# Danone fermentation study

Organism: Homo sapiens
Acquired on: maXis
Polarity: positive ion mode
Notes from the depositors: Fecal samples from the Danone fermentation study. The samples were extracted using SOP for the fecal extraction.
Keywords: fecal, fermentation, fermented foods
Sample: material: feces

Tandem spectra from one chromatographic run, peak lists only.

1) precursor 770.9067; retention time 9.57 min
87.0767 197
115.1167 150
117.1342 224
157.1819 158
572.7604 488
590.7780 841
591.7778 502
592.7844 257
752.8898 999
753.8977 488

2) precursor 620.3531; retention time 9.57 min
117.1349 999
175.1999 491
186.1960 880
215.2281 486
247.9259 623
267.2779 681
389.4005 695
438.4599 855
447.4611 645
505.5256 643

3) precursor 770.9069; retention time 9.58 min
87.0760 179
233.2643 119
560.7521 169
572.7617 447
573.7692 139
574.7769 149
590.7804 903
591.7806 390
752.8936 999
753.8955 387

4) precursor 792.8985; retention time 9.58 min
157.1799 23
166.1614 21
175.1977 35
264.2789 26
337.2346 22
482.4930 29
747.7706 22
789.3562 31
790.8683 21
792.8976 999

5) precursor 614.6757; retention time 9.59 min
108.1268 737
117.1356 999
137.1598 401
157.1808 448
166.1913 458
175.2010 478
215.2286 693
233.2619 560
447.4606 484
563.5903 375

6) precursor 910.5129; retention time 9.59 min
87.0754 314
101.1344 278
108.1263 341
115.1184 333
117.1352 999
157.1832 299
175.1998 922
233.2637 642
262.2958 322
291.3265 310

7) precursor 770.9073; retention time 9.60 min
87.0760 128
117.1354 180
233.2616 102
572.7554 302
590.7742 703
591.7771 367
752.8893 999
753.8924 447
767.9005 94
770.9028 95

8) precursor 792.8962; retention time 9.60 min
87.0739 35
157.1812 27
166.1618 70
255.2514 28
368.7111 37
376.4603 34
443.5028 30
747.7816 28
788.8566 29
792.8967 999

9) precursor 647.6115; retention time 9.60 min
337.2315 999
338.2358 120
629.0098 46
644.7230 43
645.6986 48
645.7490 56
647.6062 363

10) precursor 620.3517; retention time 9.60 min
117.1342 822
175.1990 703
186.1968 649
215.2289 749
247.9251 669
438.4551 739
447.4595 999
467.4858 546
505.5214 659
563.5912 524

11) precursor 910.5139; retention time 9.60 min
99.1177 372
101.1349 557
115.1192 452
117.1347 999
157.1825 410
175.1976 726
204.2293 495
233.2620 652
262.2932 334
291.3277 387

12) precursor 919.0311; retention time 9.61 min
117.1348 999
175.1986 806
233.2634 549
244.2573 566
273.2915 711
302.3225 553
447.4632 601
621.6563 489
916.9722 546
917.4742 725

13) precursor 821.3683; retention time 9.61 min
99.1186 85
115.1161 89
117.1347 101
175.1957 94
764.8117 160
765.1607 95
797.8484 89
818.3910 155
818.8880 306
821.3682 999

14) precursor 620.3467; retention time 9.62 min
117.1347 712
244.2573 625
247.9234 999
380.3909 788
389.3977 904
409.4249 555
438.4542 718
447.4631 719
467.4866 489
505.5304 694

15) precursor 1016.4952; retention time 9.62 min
930.9732 48
931.4777 41
931.9009 49
931.9949 701
932.5008 999
933.0060 559
933.4987 280
934.0108 57
934.4995 50
1012.0573 57

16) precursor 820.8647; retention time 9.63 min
117.1343 88
157.1825 111
764.4902 117
764.8187 112
765.1463 111
797.8613 128
816.8756 99
818.3876 375
818.8958 345
820.8668 999

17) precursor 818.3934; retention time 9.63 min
157.1837 350
764.8268 291
765.1494 221
798.3505 270
814.8492 999
815.3455 749
815.8601 968
816.3646 914
816.8796 616
818.3857 641

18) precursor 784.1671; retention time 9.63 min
87.0770 359
233.2676 146
409.4223 134
762.7933 161
780.8680 204
781.5204 228
781.8289 448
782.1741 415
782.5274 355
784.1641 999

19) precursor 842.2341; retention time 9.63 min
87.0766 101
99.1189 94
117.1356 121
337.2334 76
783.8338 80
838.5802 76
839.9127 144
840.2464 274
840.5908 373
842.2325 999

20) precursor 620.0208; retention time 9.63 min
117.1356 567
186.1965 408
244.2614 398
247.9254 999
267.2797 585
273.2894 392
380.3842 383
409.4249 437
438.4546 517
447.4619 578

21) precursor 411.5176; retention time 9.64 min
95.1255 605
107.1268 500
135.1747 454
135.9808 454
161.1551 484
175.1775 605
271.3178 484
275.3054 439
369.1468 560
409.3393 999

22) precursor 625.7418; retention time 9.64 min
117.1339 201
186.1932 279
247.9227 214
267.2798 325
389.3994 233
409.4224 226
447.4625 249
563.5900 211
621.6570 218
625.7406 999

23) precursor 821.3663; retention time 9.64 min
157.1813 129
235.2535 110
337.2306 95
764.4756 117
765.1457 117
817.3798 95
818.3960 319
818.8943 190
819.3876 168
821.3680 999

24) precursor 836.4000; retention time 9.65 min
87.0772 202
117.1357 178
175.1986 163
467.4796 164
525.5471 230
526.0480 169
737.7747 175
833.4149 172
833.9137 332
836.4026 999

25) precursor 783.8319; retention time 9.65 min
87.0759 161
186.1952 101
661.6947 87
779.8246 91
780.5053 78
780.8040 74
781.5026 97
781.8492 184
782.1729 367
783.8350 999

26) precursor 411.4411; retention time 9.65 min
83.0992 25
107.0705 25
161.1260 99
167.1385 25
275.3289 51
315.3706 22
365.2715 24
409.3502 24
409.3875 28
411.4410 999

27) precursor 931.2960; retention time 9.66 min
87.0595 164
505.4323 162
563.4849 156
621.5400 178
679.5860 182
737.6464 139
928.3206 238
928.8214 304
929.3412 999
931.2980 987

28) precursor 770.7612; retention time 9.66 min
250.2986 88
262.3019 999
263.3058 226
280.3174 124
572.6514 196
573.6556 102
590.6620 398
591.6809 106
752.7471 543
753.7476 259

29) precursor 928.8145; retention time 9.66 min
87.0599 695
447.3801 338
505.4313 453
621.5391 453
679.5887 487
737.6455 488
795.6981 334
853.7497 323
907.7848 384
928.8199 999

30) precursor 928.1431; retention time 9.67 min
87.0428 796
117.0896 305
505.3332 364
563.3798 472
621.4172 277
679.4636 349
737.4989 297
907.6237 363
908.1246 311
928.1410 999

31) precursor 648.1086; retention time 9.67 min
81.0320 33
117.0904 66
247.8299 42
267.1732 40
337.1046 999
338.1065 87
448.2990 34
645.5135 31
646.4341 69
648.1106 503

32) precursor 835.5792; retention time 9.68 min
99.0788 225
117.0909 268
157.1238 202
175.1336 171
409.2708 132
525.3550 138
641.4365 163
833.0930 222
833.5973 314
835.5761 999

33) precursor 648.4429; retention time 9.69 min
117.0909 61
175.1342 67
267.1810 41
273.1894 49
337.1047 999
338.1097 166
645.5037 50
646.4561 62
646.7891 55
648.4453 822

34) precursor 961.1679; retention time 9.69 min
792.6147 54
793.6060 48
796.5377 40
957.1780 36
957.6881 54
958.1922 130
958.6870 203
959.1901 83
959.6594 292
961.1683 999

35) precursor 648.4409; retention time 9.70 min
81.0311 46
115.0756 42
117.0907 87
157.1224 51
215.1450 42
305.8738 45
337.1038 912
338.1066 126
646.4465 108
648.4435 999

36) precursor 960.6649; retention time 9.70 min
117.0893 36
737.5040 40
795.5412 38
957.1714 38
957.6733 45
957.9949 29
958.1893 166
958.6918 158
959.1074 33
960.6687 999

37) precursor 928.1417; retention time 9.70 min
87.0424 719
175.1322 290
563.3771 303
679.4554 296
737.5059 270
907.6195 674
908.1174 753
908.6202 480
925.6655 325
928.1468 999

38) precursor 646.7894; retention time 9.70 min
81.0294 99
115.0774 89
117.0900 142
186.1242 179
215.1449 105
244.1633 137
337.1042 999
363.9150 96
505.3354 172
621.4227 98

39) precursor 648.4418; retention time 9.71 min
81.0299 70
117.0899 56
233.1757 46
267.1794 55
337.1046 486
338.1060 78
389.2525 36
646.4526 71
646.7883 44
648.4407 999

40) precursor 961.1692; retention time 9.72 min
117.0909 30
679.4693 27
795.5428 29
957.1893 26
957.6840 38
958.1882 154
958.6933 180
959.1912 93
959.6608 236
961.1689 999

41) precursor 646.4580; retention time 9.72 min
81.0307 184
99.0782 159
117.0919 543
175.1319 186
244.1666 300
247.8233 184
267.1772 155
337.1049 999
447.2910 186
646.4553 178

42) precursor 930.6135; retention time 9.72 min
87.0430 111
117.0921 42
175.1319 32
621.4185 37
907.6202 85
908.1095 78
908.6263 43
928.1408 188
928.6393 244
930.6182 999

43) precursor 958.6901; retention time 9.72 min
87.0428 162
99.0796 195
117.0904 321
175.1327 156
563.3851 166
621.4260 204
679.4585 198
737.4943 207
795.5536 165
958.6904 999

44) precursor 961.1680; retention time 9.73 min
175.1350 23
679.4517 23
737.5020 25
957.1835 29
957.6777 45
958.1877 178
958.6905 215
959.1913 109
959.6630 182
961.1688 999

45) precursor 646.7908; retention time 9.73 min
117.0878 292
186.1259 198
233.1752 197
267.1757 187
337.1058 999
496.3328 188
505.3336 182
563.3776 183
621.4178 176
646.7892 179

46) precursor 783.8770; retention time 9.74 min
87.0426 87
117.0919 60
157.1212 61
233.1756 56
496.3270 55
781.2042 121
781.5323 128
781.8813 230
782.2200 211
783.8733 999

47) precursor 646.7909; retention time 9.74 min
117.0885 412
186.1239 441
215.1471 288
244.1654 300
305.8749 286
325.2208 314
337.1054 999
447.2896 320
505.3340 285
621.4211 380

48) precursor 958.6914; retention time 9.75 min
447.2913 163
505.3347 159
563.3774 166
621.4188 174
679.4582 229
737.5040 216
795.5414 209
853.5851 146
956.2040 158
958.6892 999

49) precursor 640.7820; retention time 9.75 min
81.0299 712
175.1329 517
186.1212 439
233.1754 606
380.2503 509
438.2857 451
447.2900 671
467.3114 639
638.0948 905
638.4263 999

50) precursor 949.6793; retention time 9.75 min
117.0895 303
175.1329 342
215.1483 163
273.1875 167
679.4619 185
795.5344 169
945.6445 777
946.1470 999
946.6449 709
947.1471 252

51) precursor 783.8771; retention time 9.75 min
87.0424 94
99.0787 76
117.0911 97
233.1713 68
780.5816 102
781.2072 111
781.5486 99
781.8825 203
782.2220 219
783.8737 999

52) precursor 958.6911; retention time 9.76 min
117.0902 132
505.3289 118
563.3740 138
621.4219 118
679.4596 164
737.5037 102
795.5411 124
955.7040 94
957.1817 141
958.6913 999

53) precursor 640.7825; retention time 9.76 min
99.0787 962
117.0901 811
175.1349 799
273.1903 711
325.1997 835
389.2580 744
447.2901 801
505.3304 941
638.0977 999
638.4319 908

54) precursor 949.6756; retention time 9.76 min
117.0886 391
175.1331 368
244.1666 319
273.1855 324
302.2075 359
679.4595 344
945.6423 874
946.1418 999
946.6496 652
947.1532 373

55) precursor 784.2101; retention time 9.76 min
87.0432 79
117.0893 126
389.2549 75
737.5040 83
781.2092 100
781.5455 106
781.8851 154
782.2223 234
782.5559 216
784.2072 999

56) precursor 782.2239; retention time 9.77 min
87.0426 426
371.2408 402
496.3323 417
496.8301 333
505.3356 321
525.3574 395
679.4510 476
737.4969 327
779.5287 722
782.2209 999

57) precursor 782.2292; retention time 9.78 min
87.0449 477
117.0920 391
325.2207 407
525.3509 342
679.4705 291
779.5152 435
779.5632 317
780.2311 377
780.5368 361
782.2292 999

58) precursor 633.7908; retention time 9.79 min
108.0858 701
117.0889 999
166.1274 345
175.1334 420
215.1432 356
233.1733 450
244.1681 373
319.1850 720
447.2920 427
631.4869 799

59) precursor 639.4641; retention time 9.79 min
99.0799 519
117.0901 999
186.1261 696
247.8286 774
267.1796 599
389.2523 668
409.2670 470
438.2892 616
447.2935 906
621.4219 592

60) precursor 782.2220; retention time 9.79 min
87.0417 581
175.1317 340
467.3082 326
525.3544 253
563.3734 251
621.4187 269
699.4730 257
737.4996 535
779.5057 285
782.2228 999

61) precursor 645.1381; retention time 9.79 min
81.0307 598
117.0909 843
186.1246 802
267.1791 616
389.2529 866
438.2910 705
447.2949 999
505.3371 615
563.3737 569
621.4224 906

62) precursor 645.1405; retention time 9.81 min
117.0906 999
175.1325 636
186.1258 606
244.1670 765
267.1776 639
389.2551 668
447.2919 956
505.3360 727
563.3762 812
621.4213 660

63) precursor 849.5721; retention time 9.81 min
142.9389 71
157.1236 88
826.5753 88
845.1183 63
845.6054 185
846.5900 68
847.1001 237
847.2478 86
847.6036 331
849.5764 999

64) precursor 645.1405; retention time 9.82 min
117.0901 999
186.1239 838
215.1454 765
247.8325 943
267.1770 694
389.2508 783
447.2920 839
505.3347 761
563.3790 666
621.4142 685

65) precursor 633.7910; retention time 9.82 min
87.0429 277
108.0869 519
117.0901 687
137.1071 280
166.1287 459
175.1336 426
195.8016 259
319.1879 999
631.3997 369
631.4890 662

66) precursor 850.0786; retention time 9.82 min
87.0419 66
157.1204 65
826.5818 69
845.5775 65
846.5775 99
847.0944 209
847.5993 309
847.6728 70
848.1019 117
850.0777 999

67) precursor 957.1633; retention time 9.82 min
87.0427 355
447.2928 621
505.3364 481
563.3766 650
621.4197 646
679.4602 999
680.4629 336
737.5090 842
795.5422 690
853.5863 459

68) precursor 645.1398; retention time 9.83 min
99.0799 916
117.0902 950
215.1452 915
247.8281 802
267.1790 964
305.8727 999
389.2538 871
438.2883 777
505.3345 824
621.4182 963

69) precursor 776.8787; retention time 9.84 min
99.0809 668
117.0919 636
175.1307 665
233.1737 868
438.2858 538
447.2958 810
467.3111 607
496.3343 999
679.4722 640
737.4825 647

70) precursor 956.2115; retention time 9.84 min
87.0432 677
117.0899 532
447.2942 552
505.3368 603
563.3735 714
621.4204 885
679.4583 822
737.5023 999
795.5433 885
853.5820 788

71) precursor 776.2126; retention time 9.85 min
87.0428 672
99.0793 665
117.0896 999
157.1236 508
175.1328 670
186.1280 586
233.1760 699
409.2670 464
467.3034 628
525.3450 545

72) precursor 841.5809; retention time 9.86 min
99.0801 65
117.0901 89
783.5385 114
783.8779 128
784.2103 117
784.5386 70
838.6334 147
839.6516 84
839.9346 164
841.5811 999

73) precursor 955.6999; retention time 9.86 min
87.0431 603
117.0901 745
505.3393 770
563.3775 684
621.4175 730
679.4553 999
737.5021 844
795.5499 854
853.5814 754
955.6917 546

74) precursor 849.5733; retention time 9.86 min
87.0443 110
117.0904 161
805.5152 106
827.0742 114
845.0896 121
845.5751 126
846.9082 203
847.1344 100
847.5884 227
849.5766 999

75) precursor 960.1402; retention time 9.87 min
87.0426 108
563.3755 77
621.4232 94
679.4628 95
737.5093 96
937.1400 67
957.1660 301
957.6673 349
958.1865 806
960.1459 999

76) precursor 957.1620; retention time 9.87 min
87.0432 673
447.2913 510
505.3334 492
563.3748 555
621.4218 783
679.4579 631
737.5002 675
795.5423 748
936.6359 522
957.1643 999

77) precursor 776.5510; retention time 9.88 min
117.0922 999
175.1311 586
186.1232 505
233.1749 773
409.2669 699
438.7883 458
447.2968 728
496.3286 607
505.3409 442
679.4559 442

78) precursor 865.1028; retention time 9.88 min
115.0771 86
255.2314 143
860.5840 139
860.9280 85
861.2477 295
861.5962 105
862.1205 180
862.6238 187
863.5622 130
865.1001 999

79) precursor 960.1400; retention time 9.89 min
87.0437 78
117.0906 81
621.4205 75
679.4649 84
737.5042 73
795.5414 70
957.1624 211
957.6661 257
958.1815 494
960.1447 999

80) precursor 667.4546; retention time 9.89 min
81.0306 90
99.0825 81
186.1239 124
273.1953 81
365.1352 136
648.0975 139
648.4388 120
665.4810 93
665.9476 121
667.4561 999

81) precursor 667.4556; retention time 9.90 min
87.0425 39
99.0791 45
115.0744 47
117.0908 71
305.8717 56
365.1324 63
409.2693 54
665.4673 49
665.8056 77
667.4553 999

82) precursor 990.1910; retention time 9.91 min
959.6332 62
960.6742 93
986.1760 58
986.2132 64
986.7089 64
987.1907 96
987.7125 165
988.2146 142
988.6809 426
990.1870 999

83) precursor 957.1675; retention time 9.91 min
87.0429 688
447.2963 301
621.4208 281
679.4580 331
737.5013 426
853.5808 370
936.6313 272
937.1422 355
955.1891 290
957.1645 999

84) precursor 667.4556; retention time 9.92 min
117.0899 91
186.1211 40
233.1786 36
305.8721 46
325.2213 51
621.4174 40
665.4639 49
665.8052 46
665.9489 51
667.4556 999

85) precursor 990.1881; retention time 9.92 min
563.3756 61
960.6631 68
961.1744 49
986.2111 77
986.6998 66
987.2151 181
987.7134 171
988.2173 90
988.6861 366
990.1885 999

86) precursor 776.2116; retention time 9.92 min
99.0788 803
117.0916 771
175.1331 999
186.1251 706
233.1723 601
389.2548 821
438.2911 785
467.3134 901
505.3383 630
621.4207 861

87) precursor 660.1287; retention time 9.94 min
115.0756 321
117.0882 410
175.1341 392
273.1856 273
389.2515 375
496.3306 303
621.4238 278
657.4397 999
657.7780 714
658.1144 708

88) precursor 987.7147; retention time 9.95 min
117.0896 226
389.2545 231
447.2933 235
563.3854 260
621.4117 208
737.4976 204
795.5486 313
969.6599 216
986.1942 429
987.7126 999

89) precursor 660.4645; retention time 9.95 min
81.0303 313
117.0901 386
175.1339 225
186.1239 277
247.8300 293
447.2951 293
657.4394 999
657.7791 844
658.1062 570
658.4424 244

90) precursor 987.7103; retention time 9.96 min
117.0907 133
175.1318 121
563.3746 127
621.4169 132
679.4662 125
795.5509 144
984.7271 123
985.2393 119
986.1975 231
987.7125 999

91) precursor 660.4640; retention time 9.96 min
117.0904 976
175.1328 470
389.2477 536
438.2917 393
447.2930 368
496.3259 510
657.4512 897
657.7761 999
658.1096 759
658.4420 491

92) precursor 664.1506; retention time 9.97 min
81.0307 533
117.0909 999
233.1750 440
389.2554 629
409.2690 476
438.7882 588
447.2932 494
467.3144 431
563.3777 570
621.4151 690

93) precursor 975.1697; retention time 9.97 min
87.0433 138
175.1347 181
302.2133 86
447.2890 86
505.3354 83
911.6346 91
972.1884 151
972.6863 119
973.1830 99
975.1670 999

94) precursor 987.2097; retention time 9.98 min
175.1338 119
505.3347 114
563.3774 135
679.4611 178
737.5048 169
795.5439 144
796.5497 141
911.6293 116
985.2263 131
987.2079 999

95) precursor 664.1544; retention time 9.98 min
81.0305 657
117.0908 999
175.1310 657
186.1272 776
215.1459 688
233.1727 784
389.2547 776
505.3352 778
563.3766 740
621.4201 690

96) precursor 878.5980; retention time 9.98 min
583.4040 66
853.5798 63
874.6083 155
874.6752 118
875.6614 71
875.7237 65
876.1241 149
876.6185 220
876.7140 73
878.5995 999

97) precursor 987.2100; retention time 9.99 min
87.0428 125
175.1316 104
563.3784 132
679.4610 188
737.5063 138
795.5444 137
911.6248 115
984.7344 133
985.2401 168
987.2115 999

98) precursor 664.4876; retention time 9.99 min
117.0911 999
186.1228 501
215.1475 467
247.8311 497
267.1804 533
305.8727 430
389.2517 549
438.2885 454
447.2979 507
621.4210 580

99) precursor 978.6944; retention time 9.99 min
87.0424 231
115.0738 227
117.0905 364
175.1342 238
215.1452 210
273.1860 245
974.6689 864
975.1697 999
975.6735 975
976.1669 542

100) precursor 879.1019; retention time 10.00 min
233.1873 62
670.4491 55
737.5113 55
856.1023 83
856.6013 82
875.1099 90
876.1199 243
876.6378 281
877.1173 164
879.0996 999

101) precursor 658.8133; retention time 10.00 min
99.0792 380
117.0903 999
175.1320 657
247.8295 840
267.1790 566
380.2475 446
389.2524 456
438.2881 652
447.2910 530
505.3395 518

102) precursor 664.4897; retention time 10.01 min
117.0907 803
175.1328 691
186.1243 876
247.8318 926
267.1781 736
273.1870 834
305.8706 973
409.2652 694
447.2954 999
621.4163 732

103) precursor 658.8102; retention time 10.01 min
99.0782 537
117.0900 664
186.1273 686
233.1734 732
247.8284 999
380.2453 561
389.2523 797
447.2927 651
467.3125 735
505.3319 570

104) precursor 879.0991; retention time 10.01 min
337.1040 93
409.2735 108
525.3464 104
621.4140 93
856.5981 152
875.6108 112
876.1161 438
876.6265 239
877.1216 279
879.0991 999

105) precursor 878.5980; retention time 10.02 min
337.1066 110
853.5897 61
856.0981 65
856.5814 138
874.5637 66
874.6097 95
875.7251 56
876.1203 186
876.6261 226
878.5967 999

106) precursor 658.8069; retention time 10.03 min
117.0893 999
175.1318 794
186.1243 657
247.8295 753
267.1778 698
273.1860 758
389.2524 734
409.2669 916
447.2936 677
467.3062 680

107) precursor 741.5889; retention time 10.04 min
117.0903 112
157.1200 101
643.3453 67
668.1199 93
737.4756 100
738.5048 229
738.7627 68
739.5992 117
739.8052 106
741.5926 999

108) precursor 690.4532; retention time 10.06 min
255.2308 118
666.7833 130
667.4546 818
667.7892 999
668.1252 619
668.4564 445
686.8087 117
687.1403 499
687.4547 266
688.5184 151

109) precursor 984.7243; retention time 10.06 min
87.0434 814
117.0903 687
447.2952 686
563.3770 867
621.4216 639
679.4567 968
737.4988 999
795.5435 829
853.5828 583
911.6270 583

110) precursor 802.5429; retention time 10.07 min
87.0434 358
389.2520 139
783.5062 136
783.8775 199
784.2264 206
799.5340 145
799.5941 264
800.5372 391
800.8911 360
802.5423 999

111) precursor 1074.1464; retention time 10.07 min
988.6647 238
989.1638 253
989.6863 999
990.1871 976
990.6235 119
990.6894 874
991.1983 248
991.7008 61
992.1595 46
992.2017 52

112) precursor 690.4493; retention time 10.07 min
667.4551 885
667.7913 999
668.1262 484
668.4633 154
686.8036 185
687.1407 306
687.4381 127
687.4794 147
687.5074 119
690.4472 119

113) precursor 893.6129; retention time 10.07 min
233.1731 112
293.1978 206
335.1801 114
783.8909 121
784.1957 188
841.5971 112
842.5724 179
884.2756 114
891.6401 374
893.6160 999

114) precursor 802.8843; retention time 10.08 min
87.0437 262
783.5287 168
783.8756 190
784.2096 203
799.5853 145
800.0307 191
800.5660 345
800.8901 365
801.2289 271
802.8815 999

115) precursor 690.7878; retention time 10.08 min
667.1226 137
667.4566 999
667.7948 915
668.1276 604
668.4651 224
668.7939 165
687.1392 255
687.4673 624
687.8079 133
690.7807 190

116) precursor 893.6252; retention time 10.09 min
99.0804 99
203.1328 88
835.5644 85
837.0179 91
841.5808 91
842.5810 104
889.6245 127
891.6301 104
891.6921 138
893.6238 999

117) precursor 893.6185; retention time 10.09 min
87.0426 120
117.0907 104
175.1337 102
841.5815 98
841.8928 108
842.2386 193
890.1180 84
891.1392 394
891.6519 348
893.6168 999

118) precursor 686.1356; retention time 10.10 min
81.0315 278
326.2205 218
667.4549 999
667.7908 926
668.1254 619
683.4119 182
683.4675 251
684.1492 218
684.4664 357
686.1317 758
